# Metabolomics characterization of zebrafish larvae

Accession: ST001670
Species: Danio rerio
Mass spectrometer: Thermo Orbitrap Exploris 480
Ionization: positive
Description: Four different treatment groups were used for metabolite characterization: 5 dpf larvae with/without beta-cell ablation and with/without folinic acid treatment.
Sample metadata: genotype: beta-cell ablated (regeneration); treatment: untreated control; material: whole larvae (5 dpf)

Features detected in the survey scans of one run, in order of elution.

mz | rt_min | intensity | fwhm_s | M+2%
233.150 | 6.84 | 1.3e5 | 12 | -
453.194 | 6.84 | 9.5e4 | 6 | -
363.126 | 6.84 | 7.8e4 | 6 | -
279.134 | 6.84 | 7.8e4 | 11 | -
379.104 | 6.85 | 1.1e5 | 7 | -
284.233 | 6.86 | 5.5e5 | 8 | -
142.620 | 6.86 | 2.3e5 | 7 | -
111.055 | 6.86 | 1.7e5 | 10 | -
180.102 | 6.86 | 1.2e5 | 5 | -
212.197 | 6.86 | 8.1e4 | 17 | -
133.061 | 6.88 | 7.4e5 | 5 | -
275.160 | 6.88 | 6.4e5 | 5 | -
389.203 | 6.88 | 5.2e5 | 5 | -
347.117 | 6.88 | 2.6e5 | 6 | -
280.090 | 6.88 | 2.5e5 | 5 | -
219.134 | 6.88 | 2.4e5 | 7 | -
241.082 | 6.88 | 2.2e5 | 5 | -
413.142 | 6.88 | 1.8e5 | 5 | -
292.053 | 6.88 | 1.2e5 | 5 | -
147.114 | 6.88 | 1.1e5 | 5 | -
202.119 | 6.88 | 9.0e4 | 7 | -
286.086 | 6.88 | 7.6e4 | 3 | -
149.080 | 6.89 | 5.8e5 | 5 | -
202.180 | 6.89 | 5.8e5 | 5 | -
288.112 | 6.89 | 2.0e5 | 5 | -
260.161 | 6.89 | 1.7e5 | 6 | -
317.230 | 6.89 | 1.7e5 | 14 | -
186.112 | 6.89 | 1.6e5 | 5 | -
153.054 | 6.89 | 8.7e4 | 7 | -
404.145 | 6.89 | 7.8e4 | 5 | -
218.102 | 6.89 | 7.7e4 | 4 | -
189.123 | 6.90 | 5.7e5 | 8 | -
203.139 | 6.90 | 4.8e5 | 14 | -
172.097 | 6.90 | 1.3e5 | 5 | -
228.129 | 6.90 | 1.2e5 | 4 | -
130.086 | 6.90 | 1.1e5 | 7 | -
277.097 | 6.90 | 1.1e5 | 5 | -
158.117 | 6.90 | 1.0e5 | 11 | -
92.110 | 6.90 | 9.9e4 | 7 | -
477.238 | 6.90 | 9.9e4 | 4 | -
140.037 | 6.90 | 8.1e4 | 5 | -
306.081 | 6.91 | 7.7e5 | 5 | -
311.098 | 6.91 | 3.4e5 | 5 | -
322.055 | 6.91 | 2.0e5 | 5 | -
132.110 | 6.91 | 1.7e5 | 7 | -
307.177 | 6.91 | 1.3e5 | 5 | -
199.144 | 6.91 | 1.0e5 | 11 | -
175.071 | 6.91 | 9.8e4 | 5 | -
327.072 | 6.91 | 9.3e4 | 4 | -
475.277 | 6.92 | 3.0e5 | 5 | -
224.092 | 6.92 | 2.2e5 | 5 | -
204.028 | 6.92 | 1.6e5 | 4 | -
342.170 | 6.92 | 1.6e5 | 3 | -
132.113 | 6.92 | 1.4e5 | 8 | -
230.139 | 6.92 | 9.3e4 | 5 | -
371.084 | 6.92 | 9.0e4 | 15 | -
158.012 | 6.93 | 1.8e5 | 45 | -
334.128 | 6.93 | 1.7e5 | 5 | -
498.243 | 6.93 | 1.7e5 | 4 | -
374.229 | 6.93 | 1.6e5 | 13 | -
198.062 | 6.93 | 1.3e5 | 3 | -
120.066 | 6.93 | 1.2e5 | 4 | -
176.074 | 6.93 | 1.2e5 | 6 | -
199.059 | 6.93 | 1.1e5 | 3 | -
357.114 | 6.93 | 1.0e5 | 5 | -
353.119 | 6.93 | 8.6e4 | 3 | -
330.141 | 6.93 | 8.4e4 | 5 | -
170.081 | 6.93 | 8.1e4 | 26 | -
164.057 | 6.94 | 4.8e5 | 8 | -
119.082 | 6.94 | 3.9e5 | 5 | -
158.129 | 6.94 | 2.1e5 | 10 | -
385.183 | 6.94 | 2.1e5 | 5 | -
224.125 | 6.94 | 1.3e5 | 3 | -
461.261 | 6.94 | 1.3e5 | 6 | -
351.151 | 6.94 | 1.3e5 | 3 | -
167.070 | 6.94 | 1.2e5 | 8 | -
316.187 | 6.94 | 1.1e5 | 5 | -
151.075 | 6.94 | 9.6e4 | 3 | -
481.179 | 6.94 | 7.9e4 | 3 | -
431.250 | 6.95 | 7.6e5 | 6 | -
256.141 | 6.95 | 3.2e5 | 3 | -
363.153 | 6.95 | 2.0e5 | 4 | -
154.097 | 6.95 | 1.0e5 | 3 | -
258.025 | 6.95 | 8.5e4 | 6 | -
140.002 | 6.97 | 5.3e5 | 44 | -
244.093 | 6.97 | 2.1e5 | 5 | -
417.150 | 6.97 | 1.9e5 | 4 | -
378.136 | 6.97 | 1.3e5 | 7 | -
360.213 | 6.97 | 1.2e5 | 7 | -
83.060 | 6.97 | 1.0e5 | 5 | -
175.062 | 6.97 | 9.6e4 | 4 | -
367.130 | 6.97 | 9.0e4 | 4 | -
153.089 | 6.97 | 8.8e4 | 4 | -
417.135 | 6.98 | 2.5e5 | 3 | -
395.168 | 6.98 | 1.9e5 | 5 | -
216.080 | 6.98 | 1.8e5 | 5 | -
148.043 | 6.98 | 1.5e5 | 7 | -
278.065 | 6.99 | 5.5e5 | 4 | -
196.083 | 6.99 | 5.0e5 | 4 | -
437.190 | 6.99 | 4.0e5 | 4 | -
